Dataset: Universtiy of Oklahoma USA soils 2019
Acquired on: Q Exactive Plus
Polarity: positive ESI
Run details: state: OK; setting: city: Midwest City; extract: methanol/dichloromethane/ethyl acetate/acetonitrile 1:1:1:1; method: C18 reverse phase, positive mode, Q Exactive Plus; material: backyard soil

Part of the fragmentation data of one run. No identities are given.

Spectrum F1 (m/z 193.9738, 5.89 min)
{58.066, 265}
{107.049, 163}
{135.044, 1000}

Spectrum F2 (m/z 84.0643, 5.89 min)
{56.050, 1000}
{70.967, 89}

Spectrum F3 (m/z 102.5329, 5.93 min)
{56.965, 1000}
{69.935, 60}
{69.939, 40}
{70.013, 119}
{79.018, 362}
{88.024, 204}

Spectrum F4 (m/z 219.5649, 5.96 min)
{53.039, 50}
{56.965, 160}
{95.049, 106}
{105.034, 1000}
{106.037, 72}
{163.028, 61}
{179.001, 59}
{197.012, 247}
{215.022, 76}

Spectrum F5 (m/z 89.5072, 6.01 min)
{61.029, 303}
{72.045, 102}
{72.081, 1000}
{80.934, 57}

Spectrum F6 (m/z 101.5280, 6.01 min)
{56.965, 1000}
{59.061, 38}
{70.013, 154}
{79.018, 496}
{88.024, 167}

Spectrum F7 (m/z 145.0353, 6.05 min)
{60.987, 39}
{62.930, 55}
{78.998, 70}
{97.008, 130}
{104.009, 41}
{121.966, 119}
{122.019, 1000}
{145.035, 211}

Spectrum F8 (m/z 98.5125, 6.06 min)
{56.965, 1000}
{70.066, 32}
{70.990, 32}

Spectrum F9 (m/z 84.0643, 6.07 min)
{56.050, 1000}

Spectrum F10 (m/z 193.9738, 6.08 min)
{58.066, 242}
{107.049, 174}
{135.044, 1000}

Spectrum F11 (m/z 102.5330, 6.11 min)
{56.965, 1000}
{70.013, 155}
{79.018, 450}
{88.023, 185}

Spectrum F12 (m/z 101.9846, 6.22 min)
{56.965, 1000}
{70.013, 159}
{79.018, 452}
{88.024, 198}

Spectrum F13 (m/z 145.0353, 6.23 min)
{60.987, 39}
{62.930, 79}
{78.998, 61}
{97.008, 127}
{104.009, 37}
{121.966, 165}
{122.019, 1000}
{145.035, 221}

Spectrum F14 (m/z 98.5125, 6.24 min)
{56.965, 1000}

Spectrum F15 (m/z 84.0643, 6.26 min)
{56.050, 1000}
{67.916, 42}

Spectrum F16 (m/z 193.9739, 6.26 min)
{58.066, 247}
{107.049, 156}
{135.044, 1000}

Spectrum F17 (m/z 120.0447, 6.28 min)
{65.039, 65}
{92.050, 79}
{102.092, 1000}
{120.045, 247}

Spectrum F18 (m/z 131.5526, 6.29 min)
{69.071, 38}
{80.993, 55}
{86.097, 763}
{97.008, 121}
{99.004, 497}
{104.009, 37}
{122.019, 1000}

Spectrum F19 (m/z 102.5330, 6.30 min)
{56.966, 1000}
{70.013, 131}
{79.018, 313}
{88.023, 127}

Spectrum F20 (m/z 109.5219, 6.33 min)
{69.045, 34}
{72.938, 40}
{77.999, 144}
{86.007, 37}
{87.004, 1000}
{96.010, 121}

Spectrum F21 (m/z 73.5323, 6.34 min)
{56.050, 1000}
{57.034, 252}
{61.742, 126}
{71.836, 177}

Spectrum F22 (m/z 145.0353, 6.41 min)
{60.987, 33}
{62.930, 103}
{78.998, 51}
{97.008, 116}
{103.956, 34}
{104.009, 34}
{121.966, 202}
{122.019, 1000}
{145.035, 229}

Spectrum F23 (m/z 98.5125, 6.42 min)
{56.965, 1000}
{57.045, 46}

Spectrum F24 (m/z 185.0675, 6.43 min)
{56.965, 124}
{84.960, 641}
{91.055, 1000}
{92.058, 43}
{102.971, 69}
{115.054, 33}
{116.972, 32}
{123.028, 40}
{125.986, 58}
{132.033, 34}
{143.997, 88}
{153.046, 134}
{162.007, 89}
{162.051, 233}
{171.056, 97}
{185.067, 34}

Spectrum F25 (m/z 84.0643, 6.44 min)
{56.050, 1000}
{57.939, 39}

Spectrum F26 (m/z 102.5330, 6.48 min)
{56.965, 1000}
{70.013, 129}
{79.018, 427}
{88.023, 147}

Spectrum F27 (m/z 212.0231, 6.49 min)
{56.965, 162}
{84.960, 156}
{88.953, 688}
{93.070, 37}
{98.976, 1000}
{106.963, 80}
{116.986, 634}
{124.974, 40}
{129.979, 145}
{134.996, 468}
{140.002, 153}
{147.989, 163}
{158.013, 66}
{188.962, 37}
{189.007, 521}
{207.018, 267}
{212.023, 137}

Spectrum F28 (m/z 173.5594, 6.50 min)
{80.993, 38}
{97.008, 52}
{99.004, 310}
{104.009, 57}
{122.019, 1000}
{132.004, 329}
{145.035, 155}
{146.096, 41}
{150.014, 823}

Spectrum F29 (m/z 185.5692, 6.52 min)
{56.965, 146}
{84.960, 334}
{91.055, 1000}
{92.058, 81}
{102.970, 54}
{125.986, 33}
{143.997, 39}
{153.046, 117}
{162.007, 33}
{162.051, 204}
{163.002, 32}
{171.057, 77}

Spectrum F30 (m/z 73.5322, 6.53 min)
{51.361, 105}
{56.050, 1000}
{57.034, 281}
{71.400, 104}
{71.578, 201}
